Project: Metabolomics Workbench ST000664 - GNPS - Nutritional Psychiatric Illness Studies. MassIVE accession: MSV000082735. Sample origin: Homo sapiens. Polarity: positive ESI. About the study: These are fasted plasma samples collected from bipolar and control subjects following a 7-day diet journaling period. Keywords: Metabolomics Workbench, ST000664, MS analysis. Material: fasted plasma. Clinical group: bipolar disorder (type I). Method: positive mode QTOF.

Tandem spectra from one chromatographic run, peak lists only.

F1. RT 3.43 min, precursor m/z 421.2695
mz | rel. int.
59.065 | 0.10
112.999 | 0.28
154.939 | 0.07
169.027 | 1.00
195.038 | 0.12
257.003 | 0.34
301.045 | 0.12
319.021 | 0.07
338.966 | 0.24
421.270 | 0.35

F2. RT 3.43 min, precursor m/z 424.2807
mz | rel. int.
149.023 | 0.26
237.153 | 0.73
239.142 | 0.45
239.162 | 0.29
282.149 | 0.31
323.209 | 0.25
323.228 | 0.67
364.209 | 0.56
407.340 | 0.28
424.280 | 1.00

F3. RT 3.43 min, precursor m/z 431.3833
mz | rel. int.
81.071 | 0.02
116.969 | 0.18
134.978 | 0.04
152.993 | 0.03
195.036 | 0.74
237.084 | 1.00
413.320 | 0.05
431.386 | 0.17

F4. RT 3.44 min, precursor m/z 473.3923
mz | rel. int.
59.062 | 0.12
70.065 | 0.04
88.076 | 0.64
116.972 | 0.41
195.036 | 1.00
237.086 | 0.39
279.092 | 0.65
413.261 | 0.36
473.391 | 0.53

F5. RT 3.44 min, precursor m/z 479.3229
mz | rel. int.
59.063 | 0.69
195.039 | 0.08
314.984 | 0.15
321.110 | 0.04
323.213 | 0.04
396.985 | 0.15
479.322 | 1.00

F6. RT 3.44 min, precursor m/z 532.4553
mz | rel. int.
100.113 | 1.00
112.990 | 0.03
119.087 | 0.49
120.092 | 0.21
120.098 | 0.11
323.214 | 0.18
398.208 | 0.07
472.295 | 0.36
472.318 | 0.36
496.431 | 0.22

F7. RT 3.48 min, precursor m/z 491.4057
mz | rel. int.
59.062 | 0.37
195.043 | 0.12
379.176 | 0.10
409.293 | 0.23
430.994 | 0.09
431.171 | 0.07
431.248 | 0.66
435.235 | 0.07
474.354 | 0.07
491.400 | 1.00

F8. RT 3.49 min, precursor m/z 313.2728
mz | rel. int.
60.085 | 0.03
65.042 | 0.03
69.070 | 0.04
81.069 | 0.03
91.056 | 0.74
119.088 | 0.05
149.024 | 1.00
205.086 | 0.35
239.231 | 0.03
313.269 | 0.45

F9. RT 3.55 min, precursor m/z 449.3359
mz | rel. int.
59.063 | 0.82
195.035 | 0.06
255.008 | 0.09
342.311 | 0.20
389.236 | 0.11
414.335 | 0.14
431.023 | 0.05
432.329 | 0.16
432.345 | 0.09
449.335 | 1.00

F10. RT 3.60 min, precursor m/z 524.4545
mz | rel. int.
104.109 | 0.17
184.072 | 0.67
313.315 | 0.09
381.296 | 0.17
425.304 | 0.22
464.285 | 0.19
471.395 | 0.12
506.336 | 0.12
506.367 | 0.11
507.426 | 1.00

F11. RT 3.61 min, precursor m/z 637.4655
mz | rel. int.
195.033 | 0.12
278.950 | 0.11
397.261 | 0.17
443.353 | 0.17
525.195 | 0.11
555.251 | 0.13
577.326 | 0.12
581.248 | 0.33
628.951 | 0.14
637.465 | 1.00

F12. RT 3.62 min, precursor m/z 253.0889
mz | rel. int.
59.063 | 0.36
88.937 | 0.03
114.954 | 0.04
116.968 | 0.70
134.979 | 0.06
152.989 | 0.02
195.037 | 1.00
253.090 | 0.11

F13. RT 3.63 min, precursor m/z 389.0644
mz | rel. int.
116.969 | 0.29
134.979 | 0.04
152.990 | 0.02
195.037 | 1.00
371.055 | 0.23
389.065 | 0.07

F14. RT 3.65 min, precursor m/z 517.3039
mz | rel. int.
323.225 | 0.76
341.237 | 0.09
397.264 | 0.13
439.261 | 0.02
457.283 | 1.00
458.304 | 0.02
517.310 | 0.02

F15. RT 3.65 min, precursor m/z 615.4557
mz | rel. int.
89.062 | 0.06
421.223 | 0.10
481.215 | 0.29
555.248 | 1.00
555.318 | 0.07
580.506 | 0.14
597.441 | 0.07
598.507 | 0.12
606.923 | 0.12
615.456 | 0.80

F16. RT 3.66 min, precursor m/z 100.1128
mz | rel. int.
53.042 | 0.03
55.057 | 1.00
83.087 | 0.65
100.114 | 0.58

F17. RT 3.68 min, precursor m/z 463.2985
mz | rel. int.
104.992 | 0.09
298.993 | 0.03
329.231 | 0.02
329.254 | 0.05
381.297 | 1.00
403.277 | 0.22
403.372 | 0.02
463.292 | 0.18

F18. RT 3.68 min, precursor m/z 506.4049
mz | rel. int.
113.059 | 0.07
187.094 | 0.07
195.041 | 0.04
267.266 | 0.12
341.306 | 0.65
359.311 | 0.19
397.330 | 1.00
471.366 | 0.86
489.382 | 0.36
506.397 | 0.22

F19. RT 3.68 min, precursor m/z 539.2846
mz | rel. int.
213.009 | 0.05
381.292 | 0.03
405.228 | 0.16
405.253 | 0.04
423.233 | 0.03
479.267 | 1.00
539.288 | 0.28

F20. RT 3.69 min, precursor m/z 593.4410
mz | rel. int.
133.089 | 0.06
177.115 | 0.09
195.024 | 0.05
195.039 | 0.06
217.018 | 0.04
511.354 | 0.08
517.307 | 0.06
517.329 | 0.04
558.379 | 0.04
593.446 | 1.00

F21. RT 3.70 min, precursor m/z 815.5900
mz | rel. int.
323.226 | 0.29
341.237 | 0.05
397.263 | 0.11
415.274 | 0.07
457.284 | 1.00
663.525 | 0.10
681.531 | 0.12
755.570 | 0.39
815.594 | 0.76

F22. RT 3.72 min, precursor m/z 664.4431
mz | rel. int.
161.132 | 0.43
201.126 | 0.08
229.121 | 0.08
265.253 | 0.08
283.134 | 0.08
301.144 | 0.16
329.136 | 0.08
347.152 | 0.18
629.399 | 1.00
664.438 | 0.92

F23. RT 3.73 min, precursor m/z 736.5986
mz | rel. int.
341.303 | 0.15
342.306 | 0.17
359.314 | 0.17
360.318 | 0.25
361.319 | 0.16
377.345 | 0.13
378.289 | 1.00
378.345 | 0.10
557.441 | 0.78
736.593 | 0.13

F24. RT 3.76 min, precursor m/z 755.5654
mz | rel. int.
323.225 | 0.35
341.241 | 0.05
397.272 | 0.59
415.271 | 0.27
489.317 | 0.05
663.491 | 0.07
663.531 | 0.24
681.531 | 0.38
695.534 | 0.04
755.569 | 1.00

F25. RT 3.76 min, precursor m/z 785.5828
mz | rel. int.
323.223 | 0.11
397.257 | 0.32
427.005 | 0.21
427.260 | 0.51
530.388 | 0.30
576.420 | 0.43
606.412 | 0.44
606.487 | 0.13
755.561 | 0.48
785.576 | 1.00

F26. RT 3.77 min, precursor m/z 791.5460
mz | rel. int.
323.226 | 0.23
341.237 | 0.04
397.259 | 0.13
415.273 | 0.11
433.240 | 0.09
489.310 | 0.02
663.517 | 0.20
681.529 | 0.26
755.568 | 0.33
791.544 | 1.00

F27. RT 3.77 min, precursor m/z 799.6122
mz | rel. int.
175.047 | 0.06
399.294 | 0.12
440.983 | 0.08
441.303 | 1.00
647.548 | 0.07
665.544 | 0.07
665.569 | 0.11
721.578 | 0.07
739.588 | 0.68
799.607 | 0.45

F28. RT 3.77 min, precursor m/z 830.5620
mz | rel. int.
338.201 | 0.16
341.301 | 0.07
412.235 | 0.11
454.238 | 0.05
472.262 | 0.45
678.506 | 0.14
696.490 | 0.08
752.509 | 0.07
770.548 | 1.00
830.571 | 0.30

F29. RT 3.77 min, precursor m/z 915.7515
mz | rel. int.
378.289 | 0.49
378.791 | 0.04
481.197 | 0.02
557.443 | 1.00
557.946 | 0.10
736.595 | 0.19
737.091 | 0.02
855.484 | 0.02

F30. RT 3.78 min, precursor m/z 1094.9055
mz | rel. int.
359.315 | 0.02
376.345 | 0.02
378.290 | 0.24
557.441 | 1.00
557.943 | 0.09
736.597 | 0.27
737.096 | 0.04
915.746 | 0.05

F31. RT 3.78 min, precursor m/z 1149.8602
mz | rel. int.
433.238 | 0.02
663.521 | 0.04
681.530 | 0.04
755.567 | 0.19
791.544 | 1.00
1149.851 | 0.10

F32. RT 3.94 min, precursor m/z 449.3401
mz | rel. int.
59.063 | 1.00
116.971 | 0.05
195.038 | 0.12
255.002 | 0.09
255.097 | 0.10
381.297 | 0.06
387.315 | 0.05
389.342 | 0.05
407.244 | 0.06
449.340 | 0.96

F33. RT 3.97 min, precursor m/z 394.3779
mz | rel. int.
59.063 | 1.00
89.063 | 0.05
146.876 | 0.03
149.026 | 0.05
195.123 | 0.12
232.984 | 0.20
293.003 | 0.21
377.262 | 0.04
377.321 | 0.16
394.378 | 0.59

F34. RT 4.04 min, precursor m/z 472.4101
mz | rel. int.
59.063 | 0.43
100.113 | 0.06
205.997 | 0.11
338.199 | 0.28
341.305 | 0.17
409.415 | 0.07
412.035 | 0.04
413.261 | 0.03
413.276 | 0.10
472.410 | 1.00

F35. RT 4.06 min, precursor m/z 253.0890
mz | rel. int.
59.063 | 0.38
88.938 | 0.03
114.952 | 0.03
116.969 | 0.74
134.978 | 0.06
152.989 | 0.03
195.037 | 1.00
253.090 | 0.12

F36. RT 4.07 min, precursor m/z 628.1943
mz | rel. int.
223.064 | 0.22
267.000 | 0.22
281.053 | 0.19
297.081 | 0.08
341.018 | 0.19
355.072 | 0.87
371.102 | 1.00
429.090 | 0.14
445.119 | 0.28
628.192 | 0.59

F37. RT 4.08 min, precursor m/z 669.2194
mz | rel. int.
59.063 | 0.22
279.096 | 0.03
427.029 | 0.03
441.983 | 0.04
442.002 | 0.03
548.991 | 0.05
609.328 | 0.02
635.012 | 0.06
636.001 | 0.03
669.215 | 1.00

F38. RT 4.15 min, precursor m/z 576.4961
mz | rel. int.
217.017 | 0.10
218.025 | 0.08
219.204 | 0.09
279.235 | 0.37
447.349 | 0.09
541.333 | 0.11
541.467 | 0.28
541.495 | 0.08
559.472 | 1.00
576.493 | 0.91

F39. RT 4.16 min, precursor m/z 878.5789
mz | rel. int.
415.169 | 0.10
471.234 | 0.08
527.284 | 0.13
527.312 | 0.09
581.235 | 0.09
637.306 | 0.19
693.349 | 0.07
749.400 | 0.12
749.438 | 0.20
878.576 | 1.00

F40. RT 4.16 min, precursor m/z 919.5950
mz | rel. int.
59.061 | 0.04
184.071 | 0.04
827.391 | 0.03
859.520 | 0.22
919.605 | 1.00

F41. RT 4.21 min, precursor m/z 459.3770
mz | rel. int.
59.063 | 1.00
325.231 | 0.12
338.962 | 0.19
354.975 | 0.09
371.177 | 0.09
396.988 | 0.12
424.353 | 0.11
442.268 | 0.09
442.322 | 0.11
459.379 | 0.69

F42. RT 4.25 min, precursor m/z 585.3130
mz | rel. int.
116.967 | 0.13
195.036 | 1.00
196.042 | 0.05
197.030 | 0.02
371.062 | 0.03
371.227 | 0.07
372.047 | 0.02
373.068 | 0.03
423.307 | 0.06
479.305 | 0.02

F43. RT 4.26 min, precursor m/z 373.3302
mz | rel. int.
59.063 | 0.31
196.037 | 0.09
271.944 | 0.44
281.281 | 0.83
315.061 | 0.35
329.017 | 0.12
355.311 | 0.25
355.321 | 0.94
355.361 | 0.50
356.111 | 1.00

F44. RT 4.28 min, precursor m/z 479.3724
mz | rel. int.
125.060 | 0.12
151.074 | 0.12
153.053 | 0.13
195.028 | 0.17
314.992 | 0.28
321.244 | 0.15
335.254 | 0.22
419.356 | 0.50
461.357 | 0.10
479.370 | 1.00

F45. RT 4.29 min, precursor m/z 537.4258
mz | rel. int.
59.064 | 0.22
195.045 | 0.08
217.020 | 0.20
238.998 | 0.28
281.044 | 0.09
282.060 | 0.14
337.202 | 0.13
438.365 | 0.08
477.315 | 0.16
537.421 | 1.00

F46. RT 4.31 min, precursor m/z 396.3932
mz | rel. int.
59.063 | 0.32
101.060 | 0.08
113.134 | 0.07
119.073 | 0.05
149.024 | 1.00
249.078 | 0.08
261.149 | 0.12
309.041 | 0.11
379.212 | 0.42
396.392 | 0.25

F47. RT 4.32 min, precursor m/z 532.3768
mz | rel. int.
116.965 | 0.23
174.145 | 0.20
195.036 | 1.00
338.340 | 0.21
352.269 | 0.33
353.297 | 0.23
497.381 | 0.19
497.404 | 0.13
515.395 | 0.13
532.372 | 0.64

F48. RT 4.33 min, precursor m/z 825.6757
mz | rel. int.
117.092 | 0.05
175.133 | 0.08
233.175 | 0.06
291.216 | 0.04
349.258 | 0.03
541.392 | 1.00
808.649 | 0.32
825.677 | 0.58

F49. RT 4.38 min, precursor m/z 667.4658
mz | rel. int.
59.062 | 0.08
195.038 | 0.34
279.096 | 0.10
430.397 | 0.09
582.464 | 0.07
632.406 | 0.08
632.423 | 0.14
650.325 | 0.10
650.420 | 0.08
667.458 | 1.00

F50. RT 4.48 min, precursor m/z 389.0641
mz | rel. int.
116.968 | 0.31
134.979 | 0.04
152.989 | 0.02
195.036 | 1.00
371.055 | 0.20
389.065 | 0.07

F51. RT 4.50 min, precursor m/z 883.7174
mz | rel. int.
117.092 | 0.04
175.133 | 0.08
233.174 | 0.07
291.216 | 0.04
349.261 | 0.04
599.437 | 1.00
866.693 | 0.34
883.714 | 0.83

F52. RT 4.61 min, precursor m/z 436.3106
mz | rel. int.
98.976 | 0.03
149.025 | 0.03
276.165 | 0.01
316.000 | 0.02
374.275 | 0.09
376.289 | 0.66
394.298 | 0.10
419.306 | 0.02
419.331 | 0.03
436.311 | 1.00

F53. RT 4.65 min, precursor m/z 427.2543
mz | rel. int.
164.986 | 0.16
179.002 | 0.25
180.980 | 0.04
194.998 | 0.04
232.986 | 0.03
247.064 | 0.09
261.072 | 0.02
263.052 | 0.02
329.145 | 0.04
427.250 | 1.00

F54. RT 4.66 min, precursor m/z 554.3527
mz | rel. int.
217.019 | 1.00
223.060 | 0.04
267.001 | 0.05
355.066 | 0.14
360.324 | 0.08
371.098 | 0.17
376.286 | 0.04
427.255 | 0.03
494.274 | 0.05
554.352 | 0.40

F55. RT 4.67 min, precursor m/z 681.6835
mz | rel. int.
59.063 | 0.05
344.352 | 0.98
495.257 | 0.06
496.274 | 0.17
552.330 | 0.24
608.395 | 0.46
621.291 | 0.07
621.310 | 0.21
664.460 | 1.00
681.678 | 0.18

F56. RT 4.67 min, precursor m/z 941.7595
mz | rel. int.
117.092 | 0.04
175.133 | 0.07
233.175 | 0.06
291.217 | 0.06
349.259 | 0.04
407.299 | 0.04
657.476 | 1.00
924.731 | 0.29
941.759 | 0.98

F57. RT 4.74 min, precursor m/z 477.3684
mz | rel. int.
59.063 | 0.77
195.038 | 0.19
271.201 | 0.06
305.037 | 0.08
335.161 | 0.13
335.188 | 0.04
361.100 | 0.12
417.156 | 0.33
460.301 | 0.05
477.364 | 1.00

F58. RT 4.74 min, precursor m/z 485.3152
mz | rel. int.
351.258 | 1.00
369.262 | 0.13
425.292 | 0.11
485.316 | 0.87

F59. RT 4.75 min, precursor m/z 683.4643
mz | rel. int.
453.109 | 0.26
500.437 | 0.42
509.193 | 0.60
621.294 | 0.32
622.298 | 0.37
623.310 | 0.58
623.349 | 0.21
624.422 | 0.38
624.442 | 0.36
683.460 | 1.00

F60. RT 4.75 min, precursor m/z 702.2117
mz | rel. int.
223.061 | 0.30
341.016 | 0.51
355.069 | 1.00
371.105 | 0.86
429.089 | 0.49
445.124 | 0.41
643.288 | 0.39
643.310 | 0.31
644.291 | 0.44
702.218 | 0.64

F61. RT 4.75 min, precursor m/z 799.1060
mz | rel. int.
184.073 | 0.29
217.018 | 0.85
411.044 | 1.00
413.266 | 0.07
587.065 | 0.27
605.069 | 0.38
780.535 | 0.46
780.575 | 0.20
781.546 | 0.49
799.099 | 0.39

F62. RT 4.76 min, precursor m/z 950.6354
mz | rel. int.
259.170 | 0.08
543.295 | 0.06
599.357 | 0.07
691.341 | 0.07
709.358 | 0.17
747.406 | 0.09
765.420 | 0.15
803.471 | 0.09
821.483 | 0.16
950.631 | 1.00

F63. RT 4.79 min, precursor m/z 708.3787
mz | rel. int.
88.077 | 0.10
509.185 | 0.01
565.248 | 0.01
621.308 | 0.14
706.121 | 0.01
708.376 | 1.00

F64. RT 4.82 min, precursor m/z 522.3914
mz | rel. int.
155.008 | 0.01
350.373 | 0.35
368.392 | 0.12
368.416 | 0.01
448.338 | 0.02
479.356 | 0.05
504.350 | 0.01
504.389 | 0.10
509.252 | 0.01
522.392 | 1.00

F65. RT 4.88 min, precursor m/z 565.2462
mz | rel. int.
195.036 | 0.03
223.052 | 0.14
279.116 | 0.08
335.178 | 0.06
371.055 | 0.12
397.060 | 0.03
413.331 | 0.04
453.123 | 0.15
509.186 | 0.56
565.244 | 1.00

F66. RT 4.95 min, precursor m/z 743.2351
mz | rel. int.
59.063 | 0.12
452.983 | 0.01
681.164 | 0.03
682.971 | 0.01
683.281 | 0.02
684.501 | 0.01
699.278 | 0.01
708.517 | 0.02
740.862 | 0.02
743.240 | 1.00

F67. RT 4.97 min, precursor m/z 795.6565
mz | rel. int.
117.091 | 0.04
175.133 | 0.08
233.176 | 0.06
291.217 | 0.04
349.257 | 0.02
483.352 | 1.00
612.544 | 0.02
737.504 | 0.03
778.638 | 0.36
795.666 | 0.77

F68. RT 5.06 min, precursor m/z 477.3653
mz | rel. int.
59.063 | 0.61
195.036 | 0.05
314.990 | 0.01
335.182 | 0.01
417.164 | 0.04
460.294 | 0.06
477.369 | 1.00

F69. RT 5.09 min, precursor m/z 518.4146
mz | rel. int.
100.113 | 0.80
323.228 | 0.13
356.353 | 0.60
356.379 | 0.20
458.276 | 0.12
458.294 | 0.24
460.418 | 0.31
460.445 | 0.19
483.377 | 0.47
518.419 | 1.00

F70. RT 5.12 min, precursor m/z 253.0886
mz | rel. int.
59.063 | 0.40
88.937 | 0.03
114.952 | 0.04
116.968 | 0.77
134.979 | 0.06
152.989 | 0.03
195.036 | 1.00
253.089 | 0.12

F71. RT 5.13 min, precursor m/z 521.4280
mz | rel. int.
59.063 | 0.22
116.966 | 0.02
184.083 | 0.03
195.038 | 0.25
427.356 | 0.06
445.369 | 0.17
461.200 | 0.07
503.413 | 0.12
504.292 | 0.07
521.431 | 1.00

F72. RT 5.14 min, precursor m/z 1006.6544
mz | rel. int.
635.249 | 0.11
653.261 | 0.11
691.309 | 0.07
709.320 | 0.17
765.361 | 0.06
765.387 | 0.13
821.433 | 0.13
821.460 | 0.07
877.477 | 0.05
1006.651 | 1.00

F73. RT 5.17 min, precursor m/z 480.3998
mz | rel. int.
139.075 | 0.09
174.145 | 0.11
207.027 | 0.06
281.055 | 0.05
289.296 | 0.06
307.302 | 0.08
427.356 | 0.05
445.369 | 0.82
463.384 | 0.14
480.402 | 1.00

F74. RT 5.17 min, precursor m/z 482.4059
mz | rel. int.
133.084 | 0.10
177.111 | 0.07
283.169 | 0.28
283.186 | 0.15
405.221 | 0.07
441.297 | 0.10
447.379 | 0.23
465.359 | 0.10
465.376 | 0.10
482.402 | 1.00

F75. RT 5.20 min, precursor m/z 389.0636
mz | rel. int.
116.969 | 0.29
134.978 | 0.04
152.990 | 0.02
195.037 | 1.00
371.054 | 0.17
389.064 | 0.05

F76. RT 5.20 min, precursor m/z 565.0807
mz | rel. int.
116.969 | 0.03
195.036 | 0.26
268.951 | 0.02
310.989 | 0.03
329.007 | 0.12
353.043 | 0.05
371.054 | 1.00
565.085 | 0.10

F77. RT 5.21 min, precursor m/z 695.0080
mz | rel. int.
474.455 | 0.13
474.475 | 0.08
475.501 | 0.05
492.490 | 0.14
493.487 | 0.12
579.540 | 0.38
580.527 | 0.07
580.553 | 0.07
677.426 | 0.07
695.018 | 1.00

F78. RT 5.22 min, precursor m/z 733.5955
mz | rel. int.
184.072 | 0.31
675.539 | 1.00

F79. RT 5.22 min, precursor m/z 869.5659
mz | rel. int.
184.074 | 0.23
481.409 | 0.03
675.540 | 1.00
869.569 | 0.21

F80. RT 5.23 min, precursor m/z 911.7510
mz | rel. int.
117.093 | 0.05
175.133 | 0.08
233.176 | 0.07
291.219 | 0.05
349.261 | 0.05
407.297 | 0.02
599.433 | 1.00
894.696 | 0.07
894.732 | 0.22
911.750 | 0.73

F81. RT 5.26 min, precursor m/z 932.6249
mz | rel. int.
259.169 | 0.94
637.406 | 0.03
785.467 | 0.03
803.471 | 0.14
841.521 | 0.12
859.531 | 0.34
872.546 | 0.04
897.587 | 0.34
915.596 | 0.79
932.622 | 1.00

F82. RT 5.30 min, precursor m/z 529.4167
mz | rel. int.
59.063 | 0.44
217.028 | 0.17
335.121 | 0.21
335.219 | 0.33
411.029 | 0.23
427.018 | 0.14
469.063 | 0.09
512.402 | 0.09
512.427 | 0.06
529.419 | 1.00

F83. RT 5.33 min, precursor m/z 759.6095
mz | rel. int.
184.074 | 0.30
701.558 | 1.00

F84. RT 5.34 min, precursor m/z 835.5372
mz | rel. int.
184.073 | 0.12
444.225 | 0.09
575.504 | 1.00
664.465 | 0.10
775.460 | 0.31
775.489 | 0.60
777.546 | 0.08
799.510 | 0.08
817.565 | 0.09
835.536 | 0.39

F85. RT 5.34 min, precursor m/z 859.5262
mz | rel. int.
313.279 | 0.08
599.499 | 0.56
599.533 | 0.07
723.543 | 0.14
797.442 | 0.09
797.474 | 0.27
799.469 | 0.06
799.523 | 1.00
800.529 | 0.16
801.577 | 0.07

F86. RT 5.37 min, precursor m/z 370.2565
mz | rel. int.
86.099 | 0.05
104.109 | 0.04
118.925 | 0.03
162.948 | 0.26
184.075 | 0.05
222.014 | 0.07
262.254 | 0.13
361.237 | 0.03
361.255 | 0.19
370.257 | 1.00

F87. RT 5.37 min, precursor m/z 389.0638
mz | rel. int.
116.969 | 0.27
134.979 | 0.04
195.036 | 1.00
371.054 | 0.23
389.063 | 0.07

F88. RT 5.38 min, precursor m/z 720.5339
mz | rel. int.
100.114 | 0.05
184.074 | 0.06
280.268 | 0.03
500.490 | 0.16
518.487 | 0.11
650.409 | 0.04
680.441 | 0.09
690.990 | 0.04
691.016 | 0.04
720.536 | 1.00

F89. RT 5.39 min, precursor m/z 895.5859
mz | rel. int.
184.073 | 0.21
701.556 | 1.00
895.588 | 0.21

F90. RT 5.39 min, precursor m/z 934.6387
mz | rel. int.
471.237 | 0.08
527.299 | 0.15
581.237 | 0.09
637.299 | 0.14
675.354 | 0.08
693.363 | 0.19
731.413 | 0.13
749.424 | 0.30
805.484 | 0.10
934.639 | 1.00

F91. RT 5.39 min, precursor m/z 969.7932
mz | rel. int.
175.131 | 0.08
233.174 | 0.09
291.215 | 0.05
349.254 | 0.04
527.295 | 0.04
619.302 | 0.03
657.476 | 1.00
952.739 | 0.13
952.782 | 0.17
969.790 | 0.99

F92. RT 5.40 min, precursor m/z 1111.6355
mz | rel. int.
116.971 | 0.03
195.036 | 0.44
721.388 | 0.01
723.511 | 0.01
723.550 | 0.10
917.591 | 0.01
1007.410 | 0.02
1049.461 | 0.04
1111.648 | 1.00

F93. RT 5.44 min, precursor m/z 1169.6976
mz | rel. int.
195.036 | 0.13
253.091 | 0.55
723.553 | 0.09
725.541 | 0.10
727.523 | 0.11
975.646 | 1.00
975.690 | 0.49
1107.473 | 0.19
1109.435 | 0.19
1169.715 | 1.00

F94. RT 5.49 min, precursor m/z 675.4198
mz | rel. int.
184.073 | 0.11
657.531 | 0.01
675.424 | 1.00

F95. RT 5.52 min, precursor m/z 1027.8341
mz | rel. int.
117.092 | 0.02
175.134 | 0.05
233.174 | 0.04
291.214 | 0.05
349.262 | 0.03
465.342 | 0.02
715.520 | 0.78
1010.771 | 0.03
1010.810 | 0.19
1027.832 | 1.00

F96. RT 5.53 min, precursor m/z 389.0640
mz | rel. int.
116.969 | 0.30
134.979 | 0.05
195.037 | 1.00
371.054 | 0.24
389.068 | 0.08

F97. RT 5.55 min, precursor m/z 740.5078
mz | rel. int.
184.072 | 0.08
195.035 | 0.03
444.229 | 0.03
528.488 | 0.02
653.433 | 0.24
680.359 | 0.08
681.417 | 0.05
711.558 | 0.04
723.441 | 0.03
740.519 | 1.00

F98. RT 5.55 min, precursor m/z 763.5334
mz | rel. int.
111.092 | 0.06
184.075 | 0.38
310.304 | 0.09
576.361 | 0.06
704.500 | 0.24
705.502 | 0.59
705.528 | 1.00
705.557 | 0.26
705.591 | 0.07
711.534 | 0.09

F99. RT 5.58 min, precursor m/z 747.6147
mz | rel. int.
184.073 | 0.40
689.554 | 1.00

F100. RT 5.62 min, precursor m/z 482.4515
mz | rel. int.
89.062 | 0.11
133.086 | 0.15
177.112 | 0.14
264.268 | 0.71
282.283 | 0.10
283.177 | 0.52
464.441 | 1.00
465.362 | 0.08
465.386 | 0.14
482.446 | 0.19

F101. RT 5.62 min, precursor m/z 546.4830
mz | rel. int.
55.056 | 0.02
83.087 | 0.08
100.114 | 1.00
177.108 | 0.03
291.222 | 0.03
313.278 | 0.07
447.333 | 0.09
511.430 | 0.10

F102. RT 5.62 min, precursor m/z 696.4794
mz | rel. int.
119.086 | 0.16
133.066 | 0.04
297.140 | 0.03
411.301 | 0.04
545.373 | 0.04
559.353 | 0.02
581.533 | 0.10
661.450 | 0.05
679.453 | 1.00
696.479 | 0.59

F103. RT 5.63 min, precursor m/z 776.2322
mz | rel. int.
281.050 | 0.17
341.016 | 0.14
355.069 | 0.40
371.101 | 0.35
429.087 | 0.20
445.120 | 0.21
503.112 | 0.12
593.451 | 0.38
717.445 | 0.40
776.229 | 1.00

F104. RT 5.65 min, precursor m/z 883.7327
mz | rel. int.
184.074 | 0.15
283.025 | 0.02
437.359 | 0.20
469.335 | 1.00
601.529 | 0.05
689.560 | 0.80
776.531 | 0.05
824.582 | 0.04
825.594 | 0.05
852.481 | 0.04

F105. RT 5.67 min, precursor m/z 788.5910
mz | rel. int.
184.073 | 0.17
730.536 | 1.00
788.586 | 0.21

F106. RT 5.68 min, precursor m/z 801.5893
mz | rel. int.
184.071 | 1.00
601.528 | 0.47
618.452 | 0.32
730.552 | 0.26
743.532 | 0.21
743.556 | 0.62
743.579 | 0.22
776.515 | 0.35
783.603 | 0.22
784.557 | 0.31

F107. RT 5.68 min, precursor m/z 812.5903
mz | rel. int.
184.073 | 0.13
627.527 | 0.10
752.517 | 0.03
754.536 | 1.00
812.596 | 0.37

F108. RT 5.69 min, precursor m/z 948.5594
mz | rel. int.
184.074 | 0.10
754.534 | 1.00
754.587 | 0.08
948.559 | 0.31

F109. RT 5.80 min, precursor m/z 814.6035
mz | rel. int.
184.074 | 0.14
756.553 | 1.00
814.604 | 0.18

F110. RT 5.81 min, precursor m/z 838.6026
mz | rel. int.
184.073 | 0.12
780.553 | 1.00
838.607 | 0.22

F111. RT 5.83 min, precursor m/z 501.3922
mz | rel. int.
117.036 | 0.23
293.006 | 0.07
341.303 | 0.37
341.330 | 0.10
396.975 | 0.13
397.037 | 0.06
409.349 | 0.09
483.387 | 1.00
483.412 | 0.07
501.394 | 0.19

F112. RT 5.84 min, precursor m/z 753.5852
mz | rel. int.
184.074 | 0.50
542.494 | 0.06
666.493 | 0.09
667.494 | 0.06
703.572 | 0.18
704.573 | 0.11
725.554 | 0.23
726.552 | 0.16
726.578 | 0.06
753.585 | 1.00

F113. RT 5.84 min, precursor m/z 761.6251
mz | rel. int.
184.074 | 0.31
703.574 | 1.00
761.622 | 0.14

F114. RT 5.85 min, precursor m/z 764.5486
mz | rel. int.
184.073 | 0.37
542.490 | 0.10
619.457 | 0.13
623.491 | 0.11
704.586 | 0.10
706.580 | 1.00
725.542 | 0.20
725.568 | 0.16
726.549 | 0.20
726.587 | 0.13

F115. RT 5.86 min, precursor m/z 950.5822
mz | rel. int.
184.073 | 0.12
756.551 | 1.00
950.580 | 0.22

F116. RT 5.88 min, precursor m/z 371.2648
mz | rel. int.
116.968 | 0.06
118.922 | 0.07
162.948 | 0.35
195.032 | 0.12
222.019 | 0.07
264.272 | 0.22
268.260 | 0.13
354.372 | 0.07
362.258 | 0.34
371.264 | 1.00

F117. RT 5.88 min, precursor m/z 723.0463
mz | rel. int.
280.263 | 0.02
462.790 | 0.02
463.305 | 0.02
502.496 | 0.07
503.500 | 0.04
520.501 | 0.07
521.510 | 0.05
683.455 | 0.02
693.516 | 0.09
723.048 | 1.00

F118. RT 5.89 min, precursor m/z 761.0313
mz | rel. int.
184.074 | 0.30
703.573 | 1.00
761.037 | 0.23
